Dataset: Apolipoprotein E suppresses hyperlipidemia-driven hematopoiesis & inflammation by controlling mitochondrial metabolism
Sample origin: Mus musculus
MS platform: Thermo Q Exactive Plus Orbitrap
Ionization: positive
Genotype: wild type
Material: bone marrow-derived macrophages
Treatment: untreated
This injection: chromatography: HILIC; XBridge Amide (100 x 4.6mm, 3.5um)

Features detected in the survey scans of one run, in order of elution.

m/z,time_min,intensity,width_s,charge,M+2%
250.9494,11.69,1.0e5,27,-,-
432.0115,11.69,8.5e4,7,-,-
262.9254,11.69,7.8e4,30,-,-
220.9415,11.69,6.9e4,36,-,-
241.1294,11.69,6.3e4,20,-,-
274.1034,11.69,6.1e4,7,-,-
311.0533,11.69,5.7e4,37,-,-
204.9406,11.69,5.6e4,34,-,-
186.9754,11.69,4.7e4,13,-,-
260.0531,11.72,8.3e5,10,-,-
282.0349,11.72,4.4e5,10,-,-
247.0041,11.72,4.2e5,56,-,-
370.0521,11.72,4.0e5,13,-,-
304.0168,11.72,2.8e5,10,-,-
325.9989,11.72,1.4e5,10,-,-
180.9784,11.72,1.3e5,76,-,-
173.0784,11.72,1.1e5,76,-,-
266.1192,11.72,8.0e4,27,-,-
437.2354,11.72,4.9e4,7,-,-
144.9275,11.75,4.6e5,44,-,-
323.1446,11.75,2.4e5,12,-,-
187.0071,11.75,2.3e5,25,-,-
241.0793,11.75,1.6e5,10,-,-
345.1266,11.75,1.3e5,15,-,-
220.0816,11.75,1.0e5,13,-,-
398.1289,11.75,6.0e4,7,-,-
372.0753,11.75,5.6e4,7,-,-
112.1122,11.75,5.1e4,51,-,-
306.1294,11.77,4.3e5,10,1,-
219.0975,11.77,4.0e5,10,-,-
328.1113,11.77,1.9e5,10,-,-
210.9565,11.77,1.0e5,23,-,-
350.0935,11.77,1.0e5,8,-,-
263.0614,11.77,7.0e4,10,-,-
438.1719,11.77,6.8e4,8,-,-
140.1435,11.77,4.6e4,34,-,-
227.1138,11.80,8.1e5,12,1,-
158.1733,11.80,2.9e5,29,-,-
249.0960,11.80,2.8e5,12,-,-
194.9876,11.80,2.7e5,12,-,-
216.9695,11.80,1.5e5,10,-,-
305.1569,11.80,1.3e5,78,-,-
271.0779,11.80,1.2e5,12,-,-
105.0047,11.80,7.7e4,34,-,-
257.9836,11.80,7.4e4,22,-,-
267.0062,11.80,6.1e4,27,-,-
320.9544,11.83,1.9e5,17,-,-
298.9724,11.83,1.1e5,17,-,-
211.2732,11.83,9.9e4,43,-,-
412.1129,11.83,9.8e4,8,-,-
402.9574,11.83,9.1e4,14,-,-
266.1597,11.83,9.0e4,34,-,-
298.9600,11.83,8.8e4,20,-,-
84.0573,11.83,7.4e4,22,-,-
175.9931,11.86,3.6e5,20,-,-
464.1289,11.86,1.6e5,8,-,-
197.9750,11.86,9.3e4,19,-,-
254.9256,11.86,8.0e4,19,-,-
236.0016,11.86,5.9e4,24,-,-
156.9485,11.89,1.2e6,19,-,-
134.9665,11.89,1.1e6,20,-,-
216.9848,11.89,6.4e5,12,-,-
353.0929,11.89,5.5e5,12,1,-
238.9515,11.89,3.7e5,17,-,-
442.1469,11.89,3.4e5,12,1,-
560.0781,11.89,2.2e5,12,-,-
172.9225,11.89,2.1e5,22,-,-
473.1197,11.89,2.0e5,10,-,-
238.9667,11.89,1.6e5,12,-,-
204.0866,11.89,1.6e5,14,-,-
347.0849,11.89,1.5e5,10,-,-
105.0393,11.89,1.1e5,45,-,-
214.9071,11.89,1.1e5,20,-,-
435.0960,11.89,1.1e5,12,-,-
195.0027,11.89,1.0e5,12,-,-
271.0279,11.89,8.6e4,7,-,-
495.1016,11.89,8.3e4,7,-,-
238.0922,11.89,8.1e4,30,-,-
369.0668,11.89,7.6e4,8,-,-
411.0514,11.89,6.6e4,9,-,-
192.2311,11.89,6.5e4,63,-,-
186.0763,11.89,6.3e4,12,-,-
298.9874,11.89,5.1e4,7,-,-
205.0819,11.91,1.0e6,10,1,-
173.0211,11.91,2.3e5,12,-,-
150.9404,11.91,2.0e5,20,-,-
227.0639,11.91,1.9e5,10,-,-
249.0458,11.91,1.8e5,10,-,-
582.0600,11.91,9.9e4,9,-,-
232.9587,11.91,9.3e4,12,-,-
195.0252,11.91,7.4e4,19,-,-
291.1186,11.91,4.7e4,14,-,-
376.0906,11.94,3.8e5,10,1,-
398.0725,11.94,2.2e5,10,-,-
345.1058,11.94,1.4e5,10,-,-
420.0546,11.94,1.0e5,12,-,-
196.9409,11.94,6.6e4,20,-,-
160.1808,11.94,5.9e4,31,-,-
251.9793,11.94,5.9e4,33,-,-
235.0925,11.97,3.1e5,10,-,-
433.1117,11.97,9.4e4,9,-,-
296.0977,11.97,7.8e4,15,-,-
122.9455,11.97,6.8e4,37,-,-
83.0629,11.97,5.8e4,12,-,-
226.0474,11.97,5.2e4,9,-,-
147.1685,12.00,3.3e5,53,-,-
78.9557,12.00,1.8e5,63,-,-
257.0121,12.00,9.3e4,10,-,-
191.0662,12.03,1.1e6,10,1,-
129.1386,12.03,3.0e5,56,-,-
235.0302,12.03,2.2e5,12,-,-
431.0725,12.03,2.0e5,10,-,-
213.0483,12.03,1.3e5,10,-,-
318.1294,12.03,9.2e4,14,-,-
453.0547,12.03,6.6e4,9,-,-
138.9384,12.06,6.4e4,68,-,-
104.9806,12.06,4.7e4,22,-,-
146.9255,12.06,4.5e4,22,-,-
308.0641,12.14,6.3e4,17,-,-
708.0789,12.17,5.5e5,12,1,-
276.1191,12.17,1.4e5,10,-,-
702.0711,12.17,1.3e5,12,-,-
73.7885,12.17,1.2e5,9,-,-
724.0530,12.17,9.6e4,10,-,-
766.0368,12.17,6.9e4,9,-,-
790.0821,12.17,6.8e4,10,-,-
342.0695,12.20,3.3e5,12,-,-
73.7897,12.20,2.2e5,9,-,-
384.9809,12.20,7.4e4,14,-,-
457.1615,12.20,4.6e4,9,-,-
325.0430,12.23,1.1e6,12,1,-
347.0248,12.23,4.1e5,14,1,-
158.1652,12.23,3.9e5,52,-,-
369.0068,12.23,3.7e5,14,1,-
153.0634,12.23,2.4e5,70,-,-
422.0359,12.23,1.2e5,9,-,-
375.0981,12.23,1.1e5,12,-,-
344.1134,12.23,5.3e4,12,-,-
296.1160,12.23,5.3e4,24,-,-
282.1184,12.23,5.2e4,16,-,-
652.0520,12.26,6.4e5,10,1,-
204.0866,12.26,4.0e5,10,-,-
674.0330,12.26,2.5e5,12,1,-
646.0436,12.26,1.4e5,10,-,-
668.0263,12.26,1.3e5,10,-,-
690.0074,12.26,9.3e4,10,-,-
186.0761,12.26,8.1e4,12,-,-
138.0550,12.26,7.7e4,10,-,-
390.9890,12.26,5.3e4,12,-,-
437.2355,12.26,5.1e4,36,-,-
271.1038,12.29,1.8e5,12,-,-
346.0199,12.32,3.0e5,10,-,-
231.0976,12.32,1.0e5,10,-,-
368.0020,12.32,1.0e5,9,-,-
293.0856,12.32,5.8e4,9,-,-
349.0542,12.34,2.5e5,12,-,-
371.0362,12.34,8.7e4,12,-,-
460.1534,12.34,4.5e4,7,-,-
483.1216,12.37,1.2e5,9,-,-
438.1718,12.37,1.2e5,10,-,-
262.1035,12.37,1.0e5,21,-,-
398.1289,12.37,7.5e4,12,-,-
210.9565,12.37,4.5e4,10,-,-
164.9300,12.40,2.3e5,12,-,-
180.9039,12.40,1.0e5,10,-,-
278.9554,12.40,8.6e4,43,-,-
237.9789,12.40,6.3e4,45,-,-
160.9015,12.40,6.1e4,45,-,-
142.9481,12.43,5.2e5,14,-,-
183.9745,12.43,1.8e5,14,-,-
158.9220,12.43,1.4e5,14,-,-
533.0786,12.43,7.7e4,7,-,-
223.0085,12.43,7.5e4,63,-,-
265.0409,12.43,5.9e4,7,-,-
451.2398,12.43,4.7e4,10,-,-
489.1147,12.46,7.6e5,10,1,-
221.0768,12.46,5.2e5,10,-,-
511.0967,12.46,1.7e5,10,-,-
380.1039,12.46,6.2e4,7,-,-
336.1400,12.49,8.3e5,12,-,-
659.1178,12.49,4.1e5,10,1,-
358.1218,12.49,2.7e5,10,-,-
681.0988,12.49,1.3e5,9,-,-
357.0555,12.49,1.2e5,9,-,-
675.0909,12.49,1.0e5,7,-,-
105.0459,12.49,8.2e4,34,-,-
84.0573,12.49,7.0e4,38,-,-
243.0588,12.49,6.2e4,9,-,-
637.1357,12.52,1.2e6,9,1,6
324.0588,12.52,6.8e5,10,-,-
359.1244,12.52,5.2e5,10,-,-
170.0576,12.52,3.9e5,5,-,-
335.0736,12.52,3.7e5,10,-,-
68.3496,12.52,1.5e5,7,-,-
653.1098,12.52,1.4e5,9,-,-
757.0835,12.52,1.4e5,9,-,-
346.0402,12.52,1.3e5,10,-,-
262.8976,12.52,1.2e5,9,-,-
112.0506,12.52,1.0e5,16,-,-
222.8791,12.52,7.3e4,7,-,-
